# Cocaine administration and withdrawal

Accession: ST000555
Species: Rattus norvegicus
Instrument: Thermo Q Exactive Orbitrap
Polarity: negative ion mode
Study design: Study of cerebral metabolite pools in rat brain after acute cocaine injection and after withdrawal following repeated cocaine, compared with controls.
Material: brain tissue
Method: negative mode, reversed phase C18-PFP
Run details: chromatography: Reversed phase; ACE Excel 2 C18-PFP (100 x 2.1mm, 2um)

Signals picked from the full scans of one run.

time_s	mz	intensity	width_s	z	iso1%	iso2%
328	835.5	1.4e5	6	1	62	-
328	498.3	8.4e4	2	-	-	-
328	922.8	7.9e4	3	1	45	-
328	575.0	7.8e4	2	-	-	-
328	890.4	5.9e4	3	-	-	-
328	393.7	4.9e4	2	-	-	-
328	626.2	4.8e4	2	-	-	-
328	905.4	4.3e4	3	-	-	-
328	321.3	4.1e4	2	-	-	-
328	562.1	3.2e6	2	-	-	-
328	326.8	1.9e5	2	-	-	-
328	613.0	1.7e5	2	-	-	-
328	550.3	8.8e4	4	-	-	-
328	717.5	8.7e4	4	-	-	-
328	378.9	8.7e4	1	-	-	-
328	727.1	7.5e4	2	1	35	-
328	923.1	6.8e4	3	1	72	-
328	870.4	4.1e4	3	-	-	-
328	869.4	3.8e4	4	-	-	-
328	875.6	3.8e4	4	-	-	-
329	640.4	2.2e5	2	-	-	-
329	614.0	1.1e5	2	1	13	-
329	627.0	1.1e5	2	-	-	-
329	550.8	3.5e5	2	1	39	-
329	667.3	4.4e4	1	-	-	-
329	269.3	4.9e6	2	1	16	2
329	331.3	2.9e6	2	1	24	-
329	893.5	1.2e5	7	-	-	-
330	248.2	1.8e5	2	1	16	5
330	820.3	6.7e4	10	-	-	-
330	302.5	5.8e4	1	-	-	-
331	319.2	1.0e5	3	1	22	-
331	307.3	1.1e6	2	1	23	2
331	205.1	1.0e6	2	1	15	1
331	833.5	6.6e5	6	1	51	-
331	450.3	2.3e5	2	1	28	-
331	855.2	6.6e4	4	-	-	-
331	978.0	4.7e4	3	-	-	-
331	877.1	6.2e4	3	-	-	-
331	476.3	5.7e4	3	-	-	-
331	910.1	5.1e4	13	-	-	-
331	831.3	4.5e4	5	-	-	-
332	357.3	8.9e4	2	1	32	-
332	977.6	6.6e4	8	-	-	-
332	979.0	3.8e4	4	-	-	-
333	295.3	7.0e5	2	1	20	4
333	868.2	4.6e4	14	-	-	-
334	894.2	4.2e5	13	1	51	19
334	908.0	2.6e5	6	1	46	-
334	500.4	1.8e5	2	1	30	5
334	645.6	4.0e4	4	-	-	-
335	476.3	4.0e5	2	1	27	8
335	315.4	6.2e4	3	-	-	-
335	634.7	5.0e4	2	-	-	-
335	318.6	2.1e7	2	1	17	2
335	317.7	5.2e6	2	-	-	-
335	316.8	7.9e5	2	-	-	-
335	637.5	6.8e5	2	1	34	8
335	636.5	3.2e5	2	-	-	-
335	635.5	1.2e5	2	-	-	-
335	650.4	5.9e4	2	-	-	-
335	364.3	5.8e4	2	1	34	-
336	602.1	2.5e5	2	1	32	6
336	333.4	1.3e5	8	-	-	-
336	353.4	4.4e4	3	-	-	-
336	566.8	1.6e6	1	1	55	7
336	565.9	1.5e5	2	-	-	-
336	616.0	1.2e5	2	1	40	-
336	395.9	3.8e4	2	-	-	-
337	283.3	2.8e7	2	1	19	2
337	328.8	8.6e4	2	-	-	-
337	565.5	6.1e4	3	-	-	-
337	907.3	5.0e4	4	-	-	-
337	832.7	4.5e4	2	-	-	-
337	635.5	9.8e4	2	-	-	-
338	798.0	4.6e4	7	-	-	-
338	893.5	7.4e4	2	-	-	-
338	714.5	1.1e5	10	1	47	15
338	883.5	9.1e4	6	1	63	27
338	977.3	4.8e4	3	1	90	-
339	309.3	8.4e5	2	1	21	5
339	784.4	4.2e4	5	1	65	-
340	478.3	2.2e5	2	1	27	7
340	363.2	6.7e4	3	1	22	-
340	275.3	4.5e4	2	1	19	-
340	295.3	3.7e4	2	-	-	-
341	452.4	1.5e5	2	1	24	6
341	567.9	1.1e5	2	1	22	-
341	554.1	7.7e4	2	1	34	10
341	297.3	1.4e5	3	1	20	-
344	561.6	5.1e4	2	-	-	-
344	297.3	1.5e5	2	-	-	-
344	478.3	1.4e6	2	1	24	5
344	561.9	6.3e4	2	1	50	19
344	299.3	5.8e4	2	1	18	-
344	979.4	4.7e4	2	1	55	-
344	958.2	4.5e4	2	1	50	-
344	583.9	3.9e4	3	1	48	-
345	604.1	7.1e4	2	1	28	-
345	695.4	6.8e4	2	1	38	-
346	796.1	5.2e4	7	1	50	-
346	859.5	2.9e5	6	1	60	18
346	832.5	5.9e4	6	-	-	-
346	336.4	4.7e4	4	1	21	-
347	818.2	4.4e4	11	-	-	-
347	580.0	9.9e4	2	1	27	-
347	594.0	9.1e4	3	1	38	12
348	389.2	3.6e5	2	1	25	-
348	283.3	2.1e5	3	1	27	-
348	301.3	1.3e5	2	1	24	-
348	407.0	4.7e4	2	1	19	-
348	315.2	4.5e4	2	1	27	-
348	374.9	4.2e4	3	-	-	-
349	459.4	3.9e4	3	1	41	-
350	277.2	3.3e5	2	1	20	-
350	259.2	8.8e4	2	1	20	-
350	831.6	6.8e4	22	-	-	-
351	365.2	1.0e5	2	1	28	-
351	350.9	9.0e4	3	-	-	-
351	394.8	7.8e4	3	1	30	-
351	845.6	4.2e4	3	-	-	-
353	311.4	8.2e5	2	1	22	4
353	685.6	3.8e4	13	-	-	-
354	445.4	1.5e5	43	1	38	-
354	656.8	7.7e4	6	1	43	-
354	645.1	4.4e4	6	-	-	-
354	283.3	2.0e5	4	1	22	-
354	370.8	1.3e5	2	1	19	-
354	631.6	1.1e5	6	-	-	-
355	253.3	6.1e5	3	1	16	-
355	326.9	1.4e5	3	1	23	-
355	356.8	4.2e4	4	-	-	-
355	400.9	4.9e4	4	1	19	-
355	337.4	4.1e4	3	1	26	-
356	559.5	7.1e4	13	1	49	26
356	632.6	4.7e4	6	1	34	-
356	646.6	4.0e4	11	1	38	-
357	345.3	3.6e5	45	1	25	-
357	538.6	1.2e5	10	1	49	-
357	415.2	1.1e5	2	1	24	-
357	367.4	7.9e4	4	-	-	-
357	569.9	6.3e4	2	1	30	-
357	556.1	6.1e4	3	1	32	-
357	759.6	8.6e4	14	1	47	28
357	645.6	7.3e4	16	-	-	-
357	627.3	6.1e4	15	-	-	-
357	353.0	4.1e4	2	1	26	-
357	874.6	3.8e4	12	-	-	-
358	480.4	6.3e5	2	1	33	7
358	279.3	1.8e5	2	-	-	-
358	860.1	1.0e5	12	-	-	-
358	965.1	6.3e4	5	1	79	-
358	717.6	5.0e4	26	-	-	-
359	930.2	5.2e4	5	1	35	-
359	303.3	5.0e5	2	1	20	-
359	391.2	4.4e5	2	1	27	5
359	285.3	4.2e5	3	1	20	4
359	420.6	1.5e5	2	1	22	-
359	377.0	1.4e5	2	1	26	-
359	409.3	6.4e4	3	1	30	13
359	317.3	6.3e4	2	1	31	-
359	875.7	3.8e4	4	-	-	-
361	861.4	4.6e4	5	-	-	-
361	929.3	3.8e4	5	-	-	-
361	596.0	1.7e5	2	1	34	8
362	582.1	2.1e5	2	1	33	-
362	876.6	6.2e4	7	1	54	28
362	279.3	1.1e6	2	1	20	-
362	352.9	2.8e5	2	1	24	5
362	396.8	2.4e5	2	1	22	7
362	352.3	8.8e4	2	-	-	-
362	396.0	8.3e4	3	-	-	-
363	659.6	1.9e5	9	1	40	-
363	848.3	4.7e4	16	-	-	-
365	417.3	1.5e5	2	1	29	7
366	859.4	4.7e4	5	-	-	-
367	860.1	1.8e5	8	-	-	-
367	847.3	1.5e5	21	-	-	-
367	929.4	5.2e4	7	-	-	-
368	846.2	2.9e5	18	-	-	-
368	861.1	8.5e4	11	1	38	-
368	925.2	1.0e5	5	1	34	-
368	929.9	7.1e4	17	-	-	-
368	740.5	6.1e4	9	-	-	-
369	845.6	6.0e4	17	-	-	-
371	409.4	1.6e5	3	1	32	8
371	305.4	4.9e4	3	1	22	-
372	863.5	4.1e4	4	1	66	-
372	891.8	3.8e4	5	-	-	-
372	859.7	7.3e4	3	-	-	-
373	793.2	4.0e4	5	1	47	-
374	870.2	7.0e5	6	1	54	16
374	884.1	3.0e5	7	1	48	16
374	953.3	9.9e4	3	-	-	-
374	883.4	7.0e4	6	-	-	-
374	687.6	5.0e4	6	1	48	23
374	869.6	2.2e5	4	-	-	-
375	953.8	1.5e5	6	1	56	14
375	975.9	7.1e4	4	1	68	-
377	400.9	4.5e4	4	1	8	-
